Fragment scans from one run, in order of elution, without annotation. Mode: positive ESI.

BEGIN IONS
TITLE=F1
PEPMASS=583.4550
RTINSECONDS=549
81.030 28
117.089 98
151.151 28
186.128 25
244.163 36
247.828 30
262.191 24
267.175 25
283.268 26
293.253 28
300.281 30
302.676 24
325.314 34
445.280 26
563.344 30
563.461 35
568.516 35
580.550 32
581.432 135
581.508 31
581.536 27
583.451 999
END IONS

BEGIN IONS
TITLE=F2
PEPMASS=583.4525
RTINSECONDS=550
581.438 999
583.453 827
END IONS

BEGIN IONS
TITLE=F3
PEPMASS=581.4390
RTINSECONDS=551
581.440 999
END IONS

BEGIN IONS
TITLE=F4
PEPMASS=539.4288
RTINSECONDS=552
87.044 82
89.061 51
141.072 30
147.119 30
177.110 46
189.011 48
225.192 31
275.158 32
281.296 66
282.277 310
283.283 37
299.304 112
309.286 38
337.274 33
369.374 50
371.293 32
465.170 34
537.164 37
537.362 67
537.430 33
537.532 177
539.431 999
END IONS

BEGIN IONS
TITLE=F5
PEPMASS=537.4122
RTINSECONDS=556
83.083 30
87.046 38
110.088 31
123.117 35
133.086 41
135.112 38
139.113 43
184.098 35
241.237 31
243.138 32
253.039 38
270.290 42
282.221 46
282.279 267
283.285 41
300.309 35
313.066 34
359.326 36
503.107 34
503.417 37
521.530 41
537.413 999
END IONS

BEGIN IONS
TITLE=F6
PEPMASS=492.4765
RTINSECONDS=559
98.983 808
113.130 62
127.148 83
137.130 126
177.121 77
195.122 88
236.240 341
252.271 129
254.252 85
255.230 163
264.269 999
265.271 359
267.178 147
282.283 175
323.078 83
435.360 165
436.395 139
462.470 83
475.472 65
489.324 72
489.398 67
492.479 545
END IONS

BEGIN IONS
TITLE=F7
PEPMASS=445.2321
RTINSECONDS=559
95.081 109
133.086 224
136.850 190
177.086 177
221.137 197
311.053 122
357.185 197
358.024 217
386.215 217
399.234 687
402.374 109
419.335 129
431.089 122
443.296 258
443.335 999
END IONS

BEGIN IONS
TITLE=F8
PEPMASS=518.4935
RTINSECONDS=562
84.043 148
85.066 96
156.101 81
174.096 70
238.105 72
240.109 64
250.251 206
251.253 93
262.250 999
263.252 110
280.260 214
423.370 93
469.307 87
470.319 70
500.478 81
515.353 530
515.415 98
515.500 70
516.263 125
516.360 368
516.502 81
518.495 959
END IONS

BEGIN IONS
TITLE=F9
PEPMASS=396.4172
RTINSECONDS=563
97.097 438
163.114 613
172.161 719
195.100 403
200.148 473
200.196 719
201.128 753
204.143 561
228.236 561
283.168 403
284.289 999
END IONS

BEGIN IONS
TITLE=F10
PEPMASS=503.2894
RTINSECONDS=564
147.112 403
165.083 368
244.213 544
262.252 578
264.255 316
437.810 473
457.281 999
473.405 368
477.397 438
483.308 298
500.374 526
501.201 316
501.344 841
501.470 964
END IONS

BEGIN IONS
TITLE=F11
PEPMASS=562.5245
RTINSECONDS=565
117.089 296
124.085 418
146.097 129
165.046 129
221.819 129
250.255 237
262.254 999
263.256 519
264.264 202
268.093 129
280.263 237
281.292 153
282.279 738
310.313 978
311.310 132
515.328 129
544.506 487
545.516 244
559.375 748
559.461 272
560.387 505
560.481 143
END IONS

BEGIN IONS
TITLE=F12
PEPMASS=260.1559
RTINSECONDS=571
86.061 69
96.091 43
119.072 56
134.071 52
146.062 61
147.072 93
174.046 69
175.062 999
176.061 193
188.067 135
190.034 43
246.054 65
END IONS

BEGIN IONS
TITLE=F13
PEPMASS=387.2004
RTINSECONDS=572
113.096 76
206.192 54
285.166 61
295.183 71
321.316 54
341.023 92
341.200 61
370.297 71
385.253 339
387.201 999
END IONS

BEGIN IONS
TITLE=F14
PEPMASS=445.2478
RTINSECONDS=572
81.072 154
163.071 140
295.179 126
398.135 196
399.234 314
400.241 273
402.329 154
402.370 119
413.842 140
427.221 175
442.349 175
443.247 119
443.292 999
443.333 615
443.439 182
END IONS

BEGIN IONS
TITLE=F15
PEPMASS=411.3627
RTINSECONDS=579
83.084 104
95.083 95
133.095 65
156.134 98
157.107 127
165.163 170
186.178 72
197.128 55
219.191 72
257.212 52
273.230 95
309.213 78
309.244 82
369.337 52
370.286 59
408.783 59
409.342 65
411.364 999
END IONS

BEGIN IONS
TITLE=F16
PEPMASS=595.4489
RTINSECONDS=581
87.039 48
99.031 66
118.087 43
121.101 46
135.116 66
157.117 44
168.143 59
177.110 44
243.126 64
303.274 41
310.309 119
313.282 89
339.295 44
355.070 75
356.075 44
357.275 60
423.441 59
592.457 59
592.495 48
593.409 75
593.590 64
595.454 999
END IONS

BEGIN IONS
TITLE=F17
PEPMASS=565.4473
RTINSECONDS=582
98.986 30
189.165 28
203.119 35
205.164 28
235.158 27
281.294 45
282.279 69
283.270 33
310.311 52
312.288 40
319.294 30
327.336 37
396.391 45
528.508 35
545.489 47
562.331 102
562.373 39
563.243 30
563.322 70
563.390 81
563.547 66
565.444 999
END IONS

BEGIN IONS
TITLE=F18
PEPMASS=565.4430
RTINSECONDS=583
95.085 24
129.096 17
137.135 14
197.164 12
227.192 13
282.274 25
293.707 12
299.298 15
300.315 13
302.306 13
309.324 29
310.312 58
404.360 13
522.354 13
539.119 17
545.485 20
562.327 50
563.346 22
563.387 26
563.432 15
563.890 14
565.445 999
END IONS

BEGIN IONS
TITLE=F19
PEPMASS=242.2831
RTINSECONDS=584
85.101 91
242.284 999
END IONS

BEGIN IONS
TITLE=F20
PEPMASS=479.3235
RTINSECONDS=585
98.984 999
103.022 86
111.115 82
116.993 82
123.111 86
124.940 82
155.010 148
242.092 82
267.168 65
268.170 76
278.289 89
308.113 96
311.131 72
393.207 120
399.194 58
423.327 76
435.362 251
436.357 89
460.269 79
461.419 96
477.417 302
479.324 968
END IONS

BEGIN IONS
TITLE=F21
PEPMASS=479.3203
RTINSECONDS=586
98.982 999
133.085 86
169.186 98
255.209 52
267.176 82
268.172 67
271.160 86
286.185 79
311.130 104
377.781 95
419.340 67
430.305 61
435.359 70
436.373 168
437.363 58
455.077 92
459.300 95
463.173 76
476.288 98
477.236 67
477.405 98
479.324 993
END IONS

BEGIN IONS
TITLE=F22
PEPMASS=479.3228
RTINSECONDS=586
89.048 55
98.982 999
124.936 55
169.196 90
187.115 53
227.187 76
251.235 41
267.166 179
268.177 46
363.207 51
401.189 41
435.362 216
476.367 44
476.447 46
477.261 76
477.413 85
479.320 597
END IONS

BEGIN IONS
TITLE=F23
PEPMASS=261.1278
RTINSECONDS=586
83.085 72
118.066 86
139.962 70
146.057 82
146.960 61
147.067 149
148.078 82
175.061 999
176.064 37
188.068 56
215.125 75
245.151 56
261.130 612
END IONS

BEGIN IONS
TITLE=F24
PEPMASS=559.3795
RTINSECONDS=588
87.043 75
107.066 57
124.085 90
125.075 80
164.149 67
184.060 57
255.206 38
256.222 50
283.262 36
303.262 50
311.311 46
321.277 31
400.238 40
457.288 40
515.318 61
539.528 38
556.459 32
557.362 31
557.436 69
559.380 999
END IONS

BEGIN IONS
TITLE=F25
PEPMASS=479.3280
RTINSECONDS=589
98.984 999
99.988 106
228.174 102
267.170 67
268.172 137
311.133 145
313.135 106
323.274 133
419.231 110
435.364 157
436.370 74
439.409 71
476.279 74
477.397 78
477.417 125
END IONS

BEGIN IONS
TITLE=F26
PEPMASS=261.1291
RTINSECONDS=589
146.059 103
147.069 143
175.062 999
176.065 84
188.068 280
189.071 98
189.087 143
259.200 79
261.128 600
END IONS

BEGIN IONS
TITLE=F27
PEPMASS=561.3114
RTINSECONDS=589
82.066 77
124.087 138
125.089 128
224.143 83
226.117 83
255.233 61
258.085 77
282.277 83
283.252 67
283.286 64
310.308 151
353.174 71
357.187 93
383.232 128
457.243 83
457.275 119
515.332 112
546.528 58
558.357 64
559.267 61
559.381 999
559.513 164
END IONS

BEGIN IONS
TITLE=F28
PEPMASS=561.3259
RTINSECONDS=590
120.076 97
124.035 135
124.081 157
183.059 72
198.225 88
287.267 80
309.326 58
310.300 52
411.246 50
435.354 61
440.379 66
470.317 66
472.350 91
509.450 47
515.339 94
516.323 97
522.558 80
536.348 52
543.485 52
559.377 853
559.513 353
561.327 999
END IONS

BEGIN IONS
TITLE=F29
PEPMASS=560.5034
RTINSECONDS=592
87.046 133
124.085 91
133.102 120
135.122 66
209.150 91
227.201 108
264.259 145
299.265 79
363.289 91
372.235 83
389.252 153
499.497 66
515.260 158
515.310 141
515.568 162
557.313 100
557.413 83
557.535 75
558.478 116
558.532 66
558.921 108
560.505 999
END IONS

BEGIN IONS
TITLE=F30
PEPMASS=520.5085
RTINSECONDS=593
99.116 48
103.076 54
197.117 56
212.235 60
252.260 61
256.258 88
264.199 86
264.226 56
264.268 999
265.270 181
277.169 56
282.257 52
282.282 140
283.275 50
368.318 58
429.410 65
438.358 50
490.494 106
502.490 146
503.490 90
517.337 340
520.510 960
END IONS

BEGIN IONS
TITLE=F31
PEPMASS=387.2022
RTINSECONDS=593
202.059 45
280.011 61
295.188 48
330.981 64
341.186 166
345.162 64
385.137 53
385.257 259
385.371 125
387.197 999
END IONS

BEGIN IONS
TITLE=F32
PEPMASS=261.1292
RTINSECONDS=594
117.061 116
146.062 133
147.094 140
175.065 399
176.065 167
184.073 65
188.070 75
198.179 82
201.052 61
202.079 184
214.176 85
261.127 999
END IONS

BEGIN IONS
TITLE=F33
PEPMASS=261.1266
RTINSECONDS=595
141.066 100
147.067 92
162.053 92
175.063 999
176.063 212
188.065 76
201.121 68
220.152 144
229.138 80
261.128 759
END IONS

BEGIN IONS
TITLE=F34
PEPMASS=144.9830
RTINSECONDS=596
121.966 999
131.960 330
144.980 313
END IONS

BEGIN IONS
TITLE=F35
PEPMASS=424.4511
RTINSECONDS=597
84.043 68
135.111 53
172.166 56
176.060 62
200.205 56
284.190 59
386.175 68
424.453 999
END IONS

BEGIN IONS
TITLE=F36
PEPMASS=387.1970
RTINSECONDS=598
163.138 59
339.342 39
341.189 103
365.001 41
384.282 34
385.212 41
385.251 280
385.298 99
387.197 999
END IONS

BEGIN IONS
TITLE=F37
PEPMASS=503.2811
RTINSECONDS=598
89.057 51
266.980 53
357.187 58
376.120 51
457.279 158
458.257 69
474.372 74
500.247 66
501.273 69
501.303 53
501.352 175
503.282 999
END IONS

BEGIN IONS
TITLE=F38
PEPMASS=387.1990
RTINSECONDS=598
221.126 47
261.104 38
341.194 166
342.184 45
368.017 45
385.178 50
385.251 504
385.297 166
387.199 999
END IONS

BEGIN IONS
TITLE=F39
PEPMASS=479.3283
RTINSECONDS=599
81.069 89
98.981 480
124.938 243
191.124 72
267.177 135
311.141 85
335.171 59
370.186 102
423.387 112
476.406 72
477.241 102
477.413 59
479.324 999
END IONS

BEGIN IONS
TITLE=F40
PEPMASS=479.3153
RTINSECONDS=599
91.039 46
98.984 421
116.988 82
133.083 128
150.037 69
272.973 46
283.264 82
284.226 67
311.135 49
342.994 59
371.319 49
382.367 54
420.245 62
431.353 59
432.380 72
435.353 41
436.366 98
460.248 49
476.434 77
477.212 41
477.314 69
479.320 999
END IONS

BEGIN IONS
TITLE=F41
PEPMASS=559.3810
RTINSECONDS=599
87.042 346
114.051 119
124.087 169
200.114 115
252.073 100
252.270 77
261.183 138
268.814 77
280.194 85
303.838 96
311.293 123
391.378 111
459.320 111
513.340 104
515.339 131
541.007 81
556.269 111
556.435 73
557.375 111
557.429 92
557.543 158
559.378 999
END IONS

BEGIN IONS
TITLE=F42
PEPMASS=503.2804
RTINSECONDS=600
140.053 89
147.002 47
168.076 73
247.173 65
307.764 57
333.016 107
382.331 60
431.234 123
457.282 170
458.284 50
459.339 63
462.022 63
500.361 55
501.344 91
501.389 107
501.482 55
503.278 999
END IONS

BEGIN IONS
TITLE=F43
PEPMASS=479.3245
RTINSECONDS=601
81.071 47
98.982 308
124.938 145
133.084 60
163.026 49
168.210 67
172.134 54
239.228 56
267.171 185
283.257 54
308.967 65
311.112 62
311.139 94
311.290 80
365.738 107
371.234 91
372.234 103
431.375 67
435.366 82
459.282 74
477.414 71
479.323 999
END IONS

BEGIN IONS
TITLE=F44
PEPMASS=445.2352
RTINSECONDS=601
203.152 101
326.937 40
342.200 61
346.983 48
387.197 88
399.230 111
400.231 45
441.362 83
443.309 194
443.346 149
443.461 43
445.239 999
END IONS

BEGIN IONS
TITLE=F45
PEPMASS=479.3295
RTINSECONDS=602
94.019 59
95.085 98
98.982 441
123.118 65
200.107 104
201.009 127
227.246 137
311.137 166
377.361 75
413.011 91
418.370 62
421.179 62
459.288 91
476.237 69
476.390 75
477.270 75
479.327 999
END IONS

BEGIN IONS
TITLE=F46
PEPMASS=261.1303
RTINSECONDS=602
90.978 42
115.073 42
133.048 51
147.065 62
158.056 62
175.062 151
188.066 51
233.045 38
259.109 40
261.129 999
END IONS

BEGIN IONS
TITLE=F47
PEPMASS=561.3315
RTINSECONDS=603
97.101 53
121.100 44
124.085 75
176.109 39
241.116 53
252.261 41
261.159 50
262.253 46
264.272 64
300.138 57
355.208 57
437.192 44
457.276 43
469.309 39
479.326 53
515.313 137
531.383 39
546.533 51
559.217 75
559.384 999
559.516 181
561.324 869
END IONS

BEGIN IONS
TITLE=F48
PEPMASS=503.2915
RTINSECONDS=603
128.956 69
155.010 53
366.184 50
399.232 79
433.193 41
437.188 41
457.283 139
458.279 103
459.285 74
486.310 57
500.180 38
500.242 60
500.362 103
501.292 79
501.348 76
501.414 48
503.284 999
END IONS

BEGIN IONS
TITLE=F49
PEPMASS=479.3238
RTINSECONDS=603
98.982 168
109.088 54
127.011 64
144.080 56
146.041 64
215.172 47
241.134 47
267.174 54
283.259 43
287.237 67
312.135 47
313.132 47
331.215 39
341.241 43
357.109 41
472.562 54
476.314 43
476.399 41
476.451 43
477.016 101
477.294 110
479.323 999
END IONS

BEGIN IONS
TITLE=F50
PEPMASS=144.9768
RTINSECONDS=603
121.965 999
123.969 38
131.944 45
131.959 124
144.979 347
END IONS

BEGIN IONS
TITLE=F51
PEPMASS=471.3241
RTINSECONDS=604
230.252 55
271.126 31
279.206 44
301.968 29
339.159 55
382.262 27
402.149 34
416.386 47
422.185 27
427.255 29
428.947 38
467.889 24
468.481 71
469.275 32
471.330 999
END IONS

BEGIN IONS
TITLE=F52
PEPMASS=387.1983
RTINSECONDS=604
135.118 70
317.063 83
318.990 59
341.165 90
341.194 55
359.143 77
385.254 267
385.293 210
387.197 999
END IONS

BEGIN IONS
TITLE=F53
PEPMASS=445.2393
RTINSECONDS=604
133.082 49
192.095 34
194.137 47
226.115 45
302.219 67
305.319 39
341.190 37
353.229 32
399.235 103
403.188 39
443.257 41
443.298 103
443.325 124
445.236 999
END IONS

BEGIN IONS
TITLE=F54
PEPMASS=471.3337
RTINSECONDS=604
221.140 40
230.255 60
393.152 48
403.284 52
421.324 38
469.203 48
469.368 76
469.472 52
471.329 999
END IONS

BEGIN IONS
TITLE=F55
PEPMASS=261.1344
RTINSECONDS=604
175.060 728
176.071 451
188.067 373
189.067 120
216.104 187
261.131 999
END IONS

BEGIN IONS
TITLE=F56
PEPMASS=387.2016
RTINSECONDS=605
138.025 56
142.937 48
186.123 43
283.173 52
341.188 126
342.195 46
357.257 37
371.225 87
382.962 85
385.164 61
385.217 59
385.254 490
387.198 999
END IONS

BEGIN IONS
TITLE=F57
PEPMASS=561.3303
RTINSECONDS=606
124.086 32
238.151 35
246.226 31
264.272 35
282.272 42
283.274 37
391.147 31
422.286 31
452.014 41
515.314 84
559.379 999
559.509 143
561.327 953
END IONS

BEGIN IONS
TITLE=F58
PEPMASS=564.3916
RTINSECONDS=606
132.104 39
137.128 43
140.043 48
189.115 50
234.027 39
264.271 37
282.277 71
283.279 46
301.122 59
310.313 137
327.330 39
368.667 46
415.222 52
470.315 45
515.315 82
516.327 143
561.235 39
561.328 999
561.539 54
562.326 340
562.597 43
564.391 193
END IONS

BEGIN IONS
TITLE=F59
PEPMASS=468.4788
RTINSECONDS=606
95.084 301
156.181 268
177.094 183
217.189 268
231.249 226
239.139 279
245.181 204
286.306 301
302.164 247
309.128 226
347.186 322
399.087 247
409.182 268
421.358 408
449.344 301
465.241 236
466.299 279
466.373 720
466.534 999
END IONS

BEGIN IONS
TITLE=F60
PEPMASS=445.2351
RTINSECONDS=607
135.114 192
167.047 128
168.075 192
227.126 256
341.184 144
359.017 184
375.129 128
379.276 168
399.223 168
417.748 144
425.331 136
442.394 128
443.296 320
443.337 999
END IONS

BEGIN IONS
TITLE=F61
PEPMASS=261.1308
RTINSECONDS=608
147.066 116
158.056 86
175.062 836
177.061 96
188.069 93
202.085 86
216.100 83
261.131 999
END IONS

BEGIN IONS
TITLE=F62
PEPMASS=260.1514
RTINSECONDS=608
90.976 97
146.057 79
147.060 116
175.062 999
176.067 120
188.068 106
189.073 139
190.079 130
190.968 130
END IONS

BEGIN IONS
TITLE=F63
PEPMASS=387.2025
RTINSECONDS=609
81.069 174
302.221 184
341.190 442
371.224 95
381.714 89
385.257 999
END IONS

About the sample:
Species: Homo sapiens
MS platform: maXis impact HD
Preparation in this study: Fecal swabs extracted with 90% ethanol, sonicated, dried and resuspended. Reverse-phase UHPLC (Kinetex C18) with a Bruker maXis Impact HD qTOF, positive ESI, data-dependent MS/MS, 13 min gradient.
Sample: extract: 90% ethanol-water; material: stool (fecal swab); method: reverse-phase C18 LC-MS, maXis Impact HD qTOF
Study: American Gut Phase 1 - Metabolomics
